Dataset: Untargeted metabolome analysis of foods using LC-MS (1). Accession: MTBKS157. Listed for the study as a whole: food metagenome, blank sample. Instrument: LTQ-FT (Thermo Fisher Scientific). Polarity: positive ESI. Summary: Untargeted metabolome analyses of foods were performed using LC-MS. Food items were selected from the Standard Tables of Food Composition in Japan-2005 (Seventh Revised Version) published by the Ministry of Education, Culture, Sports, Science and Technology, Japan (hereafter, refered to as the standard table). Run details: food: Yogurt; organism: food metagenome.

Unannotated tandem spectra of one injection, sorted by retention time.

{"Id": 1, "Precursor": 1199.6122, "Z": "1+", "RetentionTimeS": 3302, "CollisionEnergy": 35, "mz": [491.377,542.537,570.381,638.327,641.388,681.419,691.376,708.781,709.507,735.441,805.936,806.542,864.411,875.277,875.973,905.648,935.474,1006.633,1016.508,1034.474,1049.566,1181.569], "I": [0.21,0.03,0.13,0.06,0.04,0.07,0.06,0.03,0.33,1.00,0.03,0.37,0.03,0.05,0.03,0.10,0.24,0.04,0.06,0.89,0.04,0.06]}

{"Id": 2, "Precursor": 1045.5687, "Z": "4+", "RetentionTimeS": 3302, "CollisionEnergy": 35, "mz": [861.526,967.935,1292.301,1810.858,1869.146,1878.133,1891.168,1905.741,1913.372,1920.331,1930.525,1931.550,1935.507,1959.886,1962.576,1964.343,1970.037,1975.536,1977.939,1983.243,1990.059,1992.452], "I": [0.23,0.25,0.21,0.21,0.30,0.16,0.16,0.22,0.17,0.35,0.83,0.41,0.31,0.18,0.26,0.25,0.32,0.18,0.23,0.28,0.21,1.00]}

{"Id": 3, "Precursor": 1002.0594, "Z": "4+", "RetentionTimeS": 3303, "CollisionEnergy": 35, "mz": [968.269,1862.942,1885.269,1894.010,1904.717,1917.343,1922.663,1924.661,1927.727,1937.953,1943.638,1956.589,1960.935,1969.808,1971.238,1974.142,1977.759,1982.370,1991.693,1994.089,1995.739,1997.593], "I": [0.12,0.12,0.15,0.20,0.30,0.10,0.22,0.15,0.11,0.16,0.11,0.50,0.11,0.12,0.25,0.23,0.28,0.18,0.12,1.00,0.19,0.18]}

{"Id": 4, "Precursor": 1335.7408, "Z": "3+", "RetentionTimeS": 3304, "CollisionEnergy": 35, "mz": [1848.937,1875.621,1895.871,1904.317,1917.474,1919.518,1921.068,1922.747,1924.685,1929.254,1940.873,1942.543,1945.908,1951.494,1965.423,1977.144,1979.791,1982.751,1990.896,1993.467,1994.241,1999.584], "I": [0.10,0.50,0.09,0.09,0.10,0.17,0.16,0.10,0.16,0.20,0.28,0.46,1.00,0.18,0.71,0.24,0.15,0.58,0.16,0.18,0.55,0.34]}

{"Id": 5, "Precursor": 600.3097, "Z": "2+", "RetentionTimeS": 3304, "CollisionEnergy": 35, "mz": [394.115,437.322,465.237,491.238,503.938,517.666,534.466,590.698,647.567,664.321,665.390,709.471,735.392,775.560,776.588,806.631,874.400,935.532,1034.540,1048.603,1049.693,1050.761], "I": [0.15,0.06,0.69,0.39,0.07,0.28,0.11,0.13,0.12,0.06,0.07,0.96,1.00,0.19,0.08,0.22,0.18,0.25,0.72,0.40,0.26,0.08]}

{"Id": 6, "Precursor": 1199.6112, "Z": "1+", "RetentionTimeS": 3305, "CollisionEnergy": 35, "mz": [471.255,491.212,496.299,566.819,570.340,610.323,681.448,709.389,717.212,735.416,793.703,806.422,828.552,874.547,875.626,905.245,935.416,1034.478,1049.713,1166.719,1180.944,1181.701], "I": [0.03,0.09,0.02,0.05,0.08,0.05,0.03,0.24,0.03,1.00,0.02,0.28,0.02,0.04,0.05,0.07,0.14,0.67,0.08,0.03,0.09,0.10]}

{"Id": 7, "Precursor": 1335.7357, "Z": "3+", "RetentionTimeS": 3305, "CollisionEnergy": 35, "mz": [1870.654,1880.607,1910.956,1911.858,1912.733,1930.383,1931.619,1946.208,1954.595,1956.118,1964.039,1969.118,1975.780,1981.036,1982.236,1983.322,1987.184,1993.271,1994.537,1996.260,1997.500,1999.876], "I": [0.20,0.52,0.22,0.24,0.26,0.37,0.25,0.40,0.83,0.32,0.33,0.34,0.50,0.58,0.29,1.00,0.61,0.98,0.51,0.48,0.30,0.54]}

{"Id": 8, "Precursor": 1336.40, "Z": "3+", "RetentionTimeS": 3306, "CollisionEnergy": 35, "mz": [1901.820,1909.589,1916.723,1929.717,1937.567,1941.207,1947.926,1950.169,1959.528,1960.828,1965.816,1967.357,1970.143,1976.501,1978.229,1980.318,1982.948,1983.785,1984.870,1986.177,1995.930,1999.315], "I": [0.37,0.11,0.42,0.20,0.27,0.48,0.17,0.21,0.34,0.18,0.10,0.11,0.32,0.10,0.14,1.00,0.22,0.15,0.09,0.24,0.35,0.19]}

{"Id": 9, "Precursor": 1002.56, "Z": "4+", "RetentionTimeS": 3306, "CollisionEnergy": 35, "mz": [967.976,1111.840,1904.257,1907.472,1912.287,1915.753,1932.033,1934.318,1939.351,1946.419,1953.826,1964.849,1966.188,1970.687,1973.584,1984.815,1985.959,1988.023,1991.730,1993.703,1994.853,1998.283], "I": [0.07,0.04,0.09,0.04,0.04,0.04,0.04,0.07,0.07,0.05,0.08,0.04,0.12,0.19,0.04,0.16,0.04,0.08,0.05,0.20,0.04,1.00]}

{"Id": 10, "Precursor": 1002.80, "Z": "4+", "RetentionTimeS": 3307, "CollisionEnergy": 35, "mz": [968.601,969.286,1860.201,1887.484,1895.136,1898.304,1902.778,1916.235,1938.940,1943.247,1961.828,1962.568,1965.174,1969.022,1971.059,1971.846,1982.136,1987.086,1992.051,1994.400,1997.198,1998.343], "I": [0.22,0.29,0.89,0.20,0.16,0.21,0.44,0.24,0.23,0.46,0.22,0.27,0.23,0.18,0.42,0.17,1.00,0.18,0.21,0.64,0.34,0.20]}

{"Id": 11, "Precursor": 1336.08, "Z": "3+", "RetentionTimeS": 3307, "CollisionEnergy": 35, "mz": [1226.734,1864.788,1885.410,1888.150,1907.223,1909.255,1949.464,1959.494,1964.102,1968.170,1976.249,1978.798,1980.510,1981.536,1982.375,1983.217,1985.646,1986.801,1990.377,1993.982,1994.960,1997.472], "I": [0.11,0.12,0.09,0.21,0.08,0.24,0.19,0.26,0.22,0.13,1.00,0.12,0.30,0.31,0.18,0.70,0.10,0.08,0.22,0.08,0.23,0.12]}

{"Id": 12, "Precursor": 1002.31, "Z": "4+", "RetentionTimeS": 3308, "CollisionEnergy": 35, "mz": [1871.875,1879.571,1901.513,1906.947,1920.435,1925.375,1932.237,1940.074,1944.688,1948.660,1951.377,1960.969,1972.451,1973.495,1977.104,1978.577,1979.556,1981.657,1984.830,1994.462,1998.687,1999.930], "I": [0.02,0.02,0.07,0.02,0.04,0.02,0.05,0.12,0.12,0.07,0.04,0.02,0.02,0.06,0.03,0.04,0.04,1.00,0.07,0.16,0.20,0.04]}

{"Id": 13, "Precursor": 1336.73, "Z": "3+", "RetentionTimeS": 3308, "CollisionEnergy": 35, "mz": [1094.176,1574.987,1802.753,1906.490,1909.781,1917.592,1920.310,1931.204,1936.460,1942.298,1943.207,1960.015,1964.232,1967.393,1968.960,1974.500,1975.271,1980.613,1983.190,1993.305,1994.369,1999.436], "I": [0.11,0.14,0.08,0.14,0.11,0.25,0.07,0.12,1.00,0.09,0.07,0.25,0.11,0.52,0.10,0.14,0.07,0.13,0.15,0.48,0.30,0.09]}

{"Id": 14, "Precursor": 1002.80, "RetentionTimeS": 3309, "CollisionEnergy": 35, "mz": [380.909,495.665,577.686,839.263,886.581,908.378,945.071,968.263,969.457,970.490,971.135,975.945,983.810,985.184,985.910,990.278], "I": [0.18,0.08,0.15,0.09,0.14,0.07,0.03,1.00,0.93,0.22,0.10,0.33,0.08,0.21,0.07,0.04]}

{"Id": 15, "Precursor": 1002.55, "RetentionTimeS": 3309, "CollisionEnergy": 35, "mz": [424.996,775.827,964.602,965.583,968.234,969.694,985.015], "I": [0.13,0.33,0.75,1.00,0.08,0.32,0.17]}

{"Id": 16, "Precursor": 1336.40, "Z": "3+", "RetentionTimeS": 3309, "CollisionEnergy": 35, "mz": [1901.925,1906.872,1920.047,1922.199,1934.444,1940.491,1942.212,1943.669,1945.828,1952.043,1953.320,1958.683,1963.485,1964.543,1976.309,1977.376,1979.708,1981.844,1988.505,1990.433,1995.467,1999.921], "I": [0.09,0.16,0.36,0.28,0.08,0.11,0.24,0.14,0.28,0.10,0.50,1.00,0.11,0.09,0.22,0.49,0.17,0.13,0.18,0.15,0.10,0.31]}

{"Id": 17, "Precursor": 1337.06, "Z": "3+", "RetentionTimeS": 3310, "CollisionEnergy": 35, "mz": [1228.392,1319.784,1809.489,1876.327,1887.557,1893.896,1906.966,1912.828,1919.689,1941.633,1944.577,1963.553,1965.259,1966.240,1967.587,1968.319,1976.716,1978.508,1981.241,1997.217,1998.193,1999.294], "I": [0.09,0.14,0.13,0.11,0.28,0.10,0.42,0.11,0.16,0.24,0.21,0.10,0.15,0.14,0.73,0.29,1.00,0.10,0.12,0.32,0.34,0.12]}

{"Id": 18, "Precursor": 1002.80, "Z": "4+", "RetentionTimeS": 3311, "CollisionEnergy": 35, "mz": [968.354,969.649,1244.185,1888.719,1899.270,1904.534,1909.270,1932.302,1940.570,1956.279,1958.260,1967.179,1969.280,1972.912,1978.140,1980.017,1984.240,1988.017,1989.542,1994.466,1997.048,1998.478], "I": [0.15,0.15,0.07,0.32,0.11,0.09,0.14,0.78,0.10,0.07,0.09,0.34,0.15,0.15,0.76,0.12,0.93,0.20,1.00,0.76,0.27,0.20]}

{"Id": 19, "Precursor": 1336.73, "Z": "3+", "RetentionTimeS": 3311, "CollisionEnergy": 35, "mz": [1786.517,1864.006,1932.028,1942.566,1950.544,1952.029,1955.423,1956.329,1961.132,1961.897,1969.886,1970.983,1974.943,1975.953,1981.819,1985.241,1986.204,1988.233,1990.807,1995.657,1997.170,1998.096], "I": [0.11,0.11,0.07,0.10,0.07,0.06,0.31,0.09,0.39,0.11,0.28,0.32,0.20,0.12,0.12,0.25,0.21,0.08,0.25,0.11,1.00,0.07]}

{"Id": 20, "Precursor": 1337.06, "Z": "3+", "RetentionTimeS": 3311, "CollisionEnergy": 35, "mz": [1300.677,1795.344,1906.114,1931.430,1935.861,1946.441,1947.778,1954.908,1955.781,1960.052,1971.681,1974.988,1982.739,1984.224,1987.236,1988.337,1989.060,1991.446,1993.794,1995.689,1997.432,1999.656], "I": [0.14,0.25,0.14,1.00,0.76,0.19,0.14,0.43,0.38,0.48,0.27,0.24,0.27,0.64,0.95,0.16,0.30,0.89,0.57,0.57,0.64,0.36]}

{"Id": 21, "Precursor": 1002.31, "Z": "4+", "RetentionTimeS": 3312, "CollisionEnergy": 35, "mz": [1830.456,1866.272,1888.204,1899.387,1910.263,1931.965,1962.057,1964.379,1967.275,1968.041,1973.642,1976.562,1979.367,1980.088,1986.573,1987.808,1991.700,1997.254], "I": [0.03,0.04,0.07,0.04,0.10,0.04,0.03,0.02,1.00,0.06,0.27,0.03,0.17,0.05,0.03,0.10,0.03,0.11]}

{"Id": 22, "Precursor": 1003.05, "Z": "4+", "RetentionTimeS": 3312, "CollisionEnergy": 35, "mz": [959.542,969.397,984.381,1763.882,1905.823,1908.803,1916.586,1918.277,1932.380,1943.794,1946.562,1952.103,1966.127,1974.799,1981.989,1987.677,1990.237,1993.119,1996.855,1997.730,1998.547,1999.639], "I": [0.08,0.15,0.10,0.08,0.15,0.10,0.20,0.15,0.12,0.08,0.11,0.09,0.24,0.09,0.23,1.00,0.08,0.65,0.09,0.18,0.12,0.48]}

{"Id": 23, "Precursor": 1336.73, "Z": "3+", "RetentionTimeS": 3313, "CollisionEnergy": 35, "mz": [1818.140,1823.832,1854.477,1906.207,1910.901,1931.604,1940.284,1941.727,1949.033,1955.335,1956.558,1961.901,1968.290,1970.165,1974.165,1982.452,1983.279,1984.800,1988.881,1992.982,1995.032,1996.033], "I": [0.30,0.18,0.15,0.34,0.31,0.39,0.26,0.23,0.35,1.00,0.88,0.15,0.21,0.41,0.19,0.68,0.15,0.16,0.23,0.17,0.21,0.47]}

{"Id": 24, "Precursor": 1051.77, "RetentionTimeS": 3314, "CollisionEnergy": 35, "mz": [293.267,418.461,422.352,502.463,699.471,785.803,803.585,876.369,909.859,968.085,1028.584,1032.708,1049.781], "I": [0.57,0.91,0.44,0.41,0.13,0.41,0.64,0.47,0.78,1.00,0.65,0.65,0.33]}

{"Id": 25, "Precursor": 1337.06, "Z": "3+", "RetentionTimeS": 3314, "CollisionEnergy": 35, "mz": [1315.395,1485.438,1811.624,1878.255,1898.048,1899.434,1918.472,1922.461,1934.962,1940.918,1959.745,1966.609,1967.490,1969.948,1975.314,1985.974,1987.068,1988.906,1993.223,1994.722,1998.009,1999.721], "I": [0.10,0.07,0.14,0.08,0.29,0.16,0.11,0.09,0.11,0.09,0.09,0.13,0.27,0.25,0.08,0.24,0.12,0.43,0.18,1.00,0.18,0.19]}

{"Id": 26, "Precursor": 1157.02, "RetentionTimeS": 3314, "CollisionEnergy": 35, "mz": [441.678,505.405,568.396,600.965,625.558,638.596,731.025,840.568,853.554,906.762,989.240,1016.017,1053.183,1067.159,1091.594,1095.506,1106.958,1114.509,1124.009,1133.981,1139.631,1140.938], "I": [0.16,0.40,0.12,0.23,0.17,0.58,0.26,0.12,0.17,0.16,0.12,0.19,0.39,0.60,0.31,0.30,0.34,0.88,1.00,0.46,0.24,0.20]}

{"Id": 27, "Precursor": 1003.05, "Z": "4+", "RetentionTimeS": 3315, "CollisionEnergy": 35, "mz": [984.231,1794.004,1885.901,1896.790,1901.756,1904.863,1923.388,1925.764,1940.936,1944.498,1948.282,1965.784,1969.097,1978.797,1984.331,1988.321,1989.239,1992.596,1995.265,1996.029,1996.764,1998.127], "I": [0.08,0.08,0.09,0.12,0.41,0.08,0.27,0.09,0.78,0.13,0.37,0.69,0.15,0.10,0.43,0.20,0.17,0.20,0.09,1.00,0.11,0.15]}

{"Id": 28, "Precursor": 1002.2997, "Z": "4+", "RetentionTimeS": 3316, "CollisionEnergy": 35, "mz": [967.049,1126.239,1817.041,1911.064,1911.874,1938.835,1957.425,1960.318,1961.251,1962.244,1965.762,1966.679,1977.769,1981.032,1982.065,1986.770,1988.133,1990.801,1992.004,1994.071,1995.342,1996.929], "I": [0.17,0.12,0.16,0.44,0.23,0.71,0.31,0.19,0.96,0.11,0.15,0.46,0.13,0.16,0.24,0.38,0.28,0.21,1.00,0.20,0.73,0.46]}

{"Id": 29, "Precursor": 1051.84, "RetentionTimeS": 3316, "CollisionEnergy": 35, "mz": [322.861,643.632,696.399,755.780,840.718,897.573,908.651,910.663,919.989,920.713,929.112,960.245,968.542,969.758,971.402,972.079,1027.520,1029.574,1032.955,1034.734,1039.797], "I": [0.05,0.18,0.23,0.11,0.13,0.04,0.05,0.16,0.06,0.25,0.09,0.15,0.69,0.06,0.17,0.24,0.08,0.05,1.00,0.23,0.13]}

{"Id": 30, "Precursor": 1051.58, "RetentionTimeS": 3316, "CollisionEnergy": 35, "mz": [835.409,907.389,969.389,1032.945], "I": [0.27,1.00,0.46,0.36]}

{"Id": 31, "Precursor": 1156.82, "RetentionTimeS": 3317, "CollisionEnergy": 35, "mz": [712.257,826.674,888.381,911.540,912.519,959.424,1007.882,1020.975,1068.966,1097.931,1099.971,1110.585,1124.081,1136.344], "I": [0.14,0.14,0.08,0.05,0.08,0.08,0.11,0.07,0.66,0.88,0.06,1.00,0.34,0.11]}

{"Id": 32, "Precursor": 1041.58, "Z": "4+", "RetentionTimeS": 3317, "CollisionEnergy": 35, "mz": [1874.171,1910.046,1931.672,1938.656,1946.281,1950.414,1951.554,1956.876,1962.712,1966.430,1968.789,1969.980,1971.969,1975.828,1978.436,1979.170,1983.072,1989.739,1990.794,1992.373,1995.333,1999.964], "I": [0.03,0.03,0.03,0.14,0.12,0.10,0.06,0.03,0.10,0.03,0.07,0.23,0.05,0.08,0.04,0.03,0.03,1.00,0.03,0.04,0.04,0.09]}

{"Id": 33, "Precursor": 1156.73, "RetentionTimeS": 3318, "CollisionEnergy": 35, "mz": [453.530,545.969,626.371,682.437,743.945,839.721,895.242,1007.361,1035.056,1043.482,1093.807,1095.198,1112.762,1119.091,1147.315], "I": [0.36,0.79,0.30,0.19,0.25,0.08,0.09,0.50,0.13,0.82,1.00,0.14,0.63,0.18,0.17]}

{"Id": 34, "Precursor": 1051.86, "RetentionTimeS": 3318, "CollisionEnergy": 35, "mz": [597.577,665.429,753.581,756.027,778.483,840.900,842.996,968.779,971.201,1007.768,1035.390], "I": [0.36,0.11,0.11,0.28,0.06,0.05,0.34,0.06,0.24,0.05,1.00]}

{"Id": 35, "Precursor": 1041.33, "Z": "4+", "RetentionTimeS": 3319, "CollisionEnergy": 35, "mz": [1152.971,1861.189,1914.926,1918.375,1937.058,1938.385,1945.865,1952.278,1960.868,1962.460,1968.226,1972.594,1975.606,1980.861,1985.257,1988.483,1991.713,1992.809,1994.004,1996.562,1998.870,1999.918], "I": [0.03,0.03,0.04,0.03,0.11,0.10,0.05,0.03,0.04,0.04,0.04,0.09,0.03,0.04,0.33,0.15,1.00,0.25,0.03,0.08,0.21,0.05]}

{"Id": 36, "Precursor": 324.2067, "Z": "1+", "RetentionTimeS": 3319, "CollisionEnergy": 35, "mz": [212.188,268.162], "I": [0.03,1.00]}

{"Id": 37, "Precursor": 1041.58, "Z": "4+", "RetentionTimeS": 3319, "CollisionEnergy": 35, "mz": [1085.471,1862.771,1863.948,1910.588,1940.076,1943.546,1946.041,1952.357,1956.290,1965.827,1972.993,1976.683,1978.184,1979.252,1984.273,1988.212,1989.738,1990.543,1995.307,1997.232,1998.899,1999.818], "I": [0.12,0.14,0.12,0.17,0.17,0.18,0.27,0.13,0.74,0.12,0.32,0.19,0.36,0.39,0.60,0.21,1.00,0.15,0.29,0.32,0.25,0.17]}

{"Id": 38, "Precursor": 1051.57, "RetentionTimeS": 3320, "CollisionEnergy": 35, "mz": [497.374,658.388,778.084,807.286,994.349,1021.097,1022.699], "I": [0.17,0.24,1.00,0.17,0.18,0.08,0.68]}

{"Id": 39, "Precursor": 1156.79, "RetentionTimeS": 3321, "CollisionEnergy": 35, "mz": [324.762,633.154,634.345,843.606,921.343,1067.489,1094.267,1105.423,1117.528,1118.427,1120.431,1122.980,1135.667,1138.549,1140.085], "I": [0.06,0.05,0.12,0.08,0.03,0.18,0.06,0.41,0.16,0.08,1.00,0.10,0.17,0.03,0.14]}

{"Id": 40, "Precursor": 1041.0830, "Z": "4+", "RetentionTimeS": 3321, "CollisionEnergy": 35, "mz": [1828.548,1840.743,1882.854,1891.099,1906.386,1927.459,1940.199,1953.755,1964.194,1965.731,1967.915,1973.363,1975.088,1977.662,1978.906,1983.286,1984.304,1989.593,1991.134,1993.426,1996.350,1998.142], "I": [0.09,0.09,0.94,0.13,0.08,0.10,0.11,0.22,0.20,0.32,0.13,0.13,1.00,0.29,0.70,0.27,0.19,0.55,0.35,0.26,0.76,0.27]}

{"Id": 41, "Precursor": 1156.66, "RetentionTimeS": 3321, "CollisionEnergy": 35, "mz": [516.617,682.686,734.555,844.971,895.213,1123.715], "I": [0.67,0.31,0.87,0.44,1.00,0.74]}

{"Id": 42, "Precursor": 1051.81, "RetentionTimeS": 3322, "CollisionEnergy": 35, "mz": [310.672,447.361,597.367,864.104,893.516,907.925,986.916,1032.277,1033.342], "I": [0.18,0.23,0.23,0.28,0.24,0.22,0.07,1.00,0.29]}

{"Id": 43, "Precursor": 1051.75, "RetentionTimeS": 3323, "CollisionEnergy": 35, "mz": [742.730,756.238,840.787,861.355,906.982,907.733,968.657,970.267,991.797,1020.292,1024.138,1030.045,1033.442], "I": [0.20,0.13,0.19,0.06,0.24,0.66,0.67,0.24,0.33,0.47,0.14,1.00,0.24]}

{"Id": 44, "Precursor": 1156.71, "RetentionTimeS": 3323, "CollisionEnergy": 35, "mz": [583.764,627.529,635.557,714.431,727.670,828.512,836.379,891.566,900.673,915.637,989.627,992.146,1015.694,1036.958,1042.557,1114.242,1119.035,1119.652,1120.998,1124.112,1137.657,1140.178], "I": [0.08,0.28,0.13,0.08,0.10,0.06,0.08,0.07,0.05,0.06,0.20,0.28,0.17,0.07,0.05,0.10,1.00,0.66,0.28,0.12,0.49,0.34]}

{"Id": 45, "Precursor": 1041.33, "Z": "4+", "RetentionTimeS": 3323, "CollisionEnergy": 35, "mz": [1849.032,1879.367,1902.476,1913.688,1940.570,1947.849,1951.129,1967.601,1973.051,1974.089,1976.948,1983.014,1984.978,1986.384,1987.744,1988.712,1992.697,1993.360,1994.311,1997.410,1998.951,1999.953], "I": [0.12,0.19,0.09,0.21,0.13,0.18,0.15,0.15,0.11,0.11,0.15,1.00,0.24,0.15,0.28,0.09,0.09,0.35,0.15,0.10,0.16,0.47]}

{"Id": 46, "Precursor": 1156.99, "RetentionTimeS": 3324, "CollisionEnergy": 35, "mz": [443.287,512.305,672.466,781.516,841.679,842.444,977.791,1033.725,1083.403,1095.002,1096.826,1101.877,1118.718,1119.538,1120.479,1133.265,1137.358], "I": [0.02,0.05,0.15,0.07,0.04,0.07,0.06,0.09,0.03,0.03,0.07,0.37,0.25,0.12,0.26,1.00,0.11]}

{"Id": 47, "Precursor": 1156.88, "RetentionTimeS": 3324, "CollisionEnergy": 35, "mz": [669.396,714.305,732.732,843.341,881.635,898.904,954.243,976.393,1073.060,1078.462,1122.927,1138.883], "I": [0.10,0.14,0.09,0.18,0.26,0.76,0.52,0.22,0.33,0.08,1.00,0.16]}

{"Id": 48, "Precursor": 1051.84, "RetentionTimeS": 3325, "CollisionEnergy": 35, "mz": [528.517,645.403,683.368,809.549,859.730,875.809,912.047,954.709,962.407,968.593,984.874,990.860,1032.771], "I": [0.07,0.14,0.09,0.11,0.23,0.06,0.22,0.46,0.22,0.71,1.00,0.13,0.27]}

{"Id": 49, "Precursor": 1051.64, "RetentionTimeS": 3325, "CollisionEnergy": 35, "mz": [339.848,591.606,701.698,756.273,787.582,792.790,819.017,861.662,890.992,898.544,954.628,968.137,969.302,1005.147,1005.996,1037.046], "I": [0.26,0.25,0.08,0.37,0.13,0.08,0.41,0.40,0.67,0.11,0.73,1.00,0.54,0.75,0.21,0.41]}

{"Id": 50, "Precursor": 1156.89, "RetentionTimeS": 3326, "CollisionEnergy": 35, "mz": [479.957,650.484,836.981,840.502,847.607,899.890,901.966,921.488,1019.653,1136.832,1138.602], "I": [0.07,0.12,0.06,0.25,0.38,0.16,0.12,0.07,1.00,0.32,0.44]}

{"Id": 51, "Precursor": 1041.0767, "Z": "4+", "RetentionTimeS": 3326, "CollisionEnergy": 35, "mz": [983.686,1840.453,1870.889,1897.385,1906.358,1911.818,1920.762,1930.073,1932.589,1940.568,1954.147,1955.648,1964.315,1965.466,1979.849,1989.643,1990.477,1992.066,1992.910,1993.781,1995.894,1999.311], "I": [0.09,0.39,0.12,0.09,0.14,0.17,0.39,0.14,0.17,0.12,0.16,0.24,0.38,0.10,1.00,0.35,0.17,0.13,0.17,0.30,0.39,0.35]}

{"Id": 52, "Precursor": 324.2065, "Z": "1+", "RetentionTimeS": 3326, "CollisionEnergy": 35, "mz": [212.108,268.154], "I": [0.03,1.00]}

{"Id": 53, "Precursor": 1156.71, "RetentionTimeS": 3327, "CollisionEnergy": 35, "mz": [395.379,610.775,625.171,656.577,781.700,794.625,922.742,987.779,1084.481,1119.566,1122.399,1128.531], "I": [0.63,0.28,0.05,0.11,0.24,0.14,0.11,0.29,0.27,0.83,1.00,0.22]}

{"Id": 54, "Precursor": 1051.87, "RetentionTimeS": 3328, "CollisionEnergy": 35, "mz": [453.554,543.980,567.372,899.873,921.687,964.020,969.188,986.585,1015.675,1017.101,1026.557,1029.240,1030.970,1033.371], "I": [0.45,0.21,0.19,0.39,0.10,0.11,0.48,0.90,0.24,0.75,0.17,1.00,0.85,0.70]}

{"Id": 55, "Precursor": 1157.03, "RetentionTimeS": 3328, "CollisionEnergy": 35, "mz": [409.365,650.543,731.121,773.267,824.621,872.938,921.398,980.806,1018.301,1055.217,1057.631,1063.390,1071.431,1094.529,1100.124,1111.688,1118.732,1120.707,1122.797,1124.225,1130.288,1139.830], "I": [0.11,0.11,0.25,0.09,0.30,0.19,0.20,0.24,0.08,0.25,0.10,0.91,0.23,0.10,0.67,0.78,0.18,0.77,0.24,0.74,0.10,1.00]}

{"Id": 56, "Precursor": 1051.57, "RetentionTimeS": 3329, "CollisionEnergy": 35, "mz": [483.924,487.898,782.219,805.631,953.715,968.530], "I": [0.22,0.25,0.70,0.29,0.38,1.00]}

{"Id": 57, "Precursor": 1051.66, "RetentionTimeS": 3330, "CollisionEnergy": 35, "mz": [416.484,662.211,809.340,934.335,969.069,991.334,1012.768,1051.674], "I": [0.59,1.00,0.22,0.95,0.12,0.26,0.70,0.16]}

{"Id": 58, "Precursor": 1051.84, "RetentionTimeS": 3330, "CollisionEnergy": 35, "mz": [356.767,610.018,896.837,952.950,983.339,1007.106,1033.759], "I": [0.80,0.39,0.41,0.27,0.41,1.00,0.33]}

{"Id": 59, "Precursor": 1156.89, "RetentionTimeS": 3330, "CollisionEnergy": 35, "mz": [461.302,682.221,827.066,881.980,958.559,968.489,978.723,1004.810,1094.952,1139.301], "I": [1.00,0.57,0.79,0.77,0.42,0.34,0.16,0.24,0.38,0.86]}

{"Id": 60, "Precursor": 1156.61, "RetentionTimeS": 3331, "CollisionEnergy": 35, "mz": [606.865,682.270,710.123,797.814,823.797,825.837,840.630,841.684,975.723,989.437,1109.219,1126.490], "I": [0.13,0.24,0.51,0.17,0.15,0.24,0.12,0.36,0.99,0.37,0.47,1.00]}

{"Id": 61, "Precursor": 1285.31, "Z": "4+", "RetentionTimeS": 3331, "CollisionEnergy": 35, "mz": [1333.926,1344.333,1805.181,1820.387,1896.718,1914.347,1931.370,1932.101,1935.264,1946.008,1950.022,1956.148,1965.754,1967.449,1968.115,1970.370,1971.248,1971.997,1982.996,1992.112,1996.798,1998.986], "I": [0.05,0.06,0.06,0.05,0.09,0.28,0.05,0.07,0.06,0.31,0.12,0.10,0.05,0.11,0.06,0.08,0.06,1.00,0.40,0.05,0.45,0.12]}

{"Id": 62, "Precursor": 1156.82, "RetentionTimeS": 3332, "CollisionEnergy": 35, "mz": [622.664,814.593,931.546,1070.205,1070.851,1094.984,1097.230,1116.452,1129.504,1130.226,1141.855], "I": [0.13,0.31,0.09,0.34,0.11,0.11,0.26,0.25,0.91,0.12,1.00]}

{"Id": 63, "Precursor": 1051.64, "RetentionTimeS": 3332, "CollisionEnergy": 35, "mz": [520.353,709.175,711.948,778.028,964.343,993.764], "I": [0.40,0.32,0.42,1.00,0.37,0.32]}
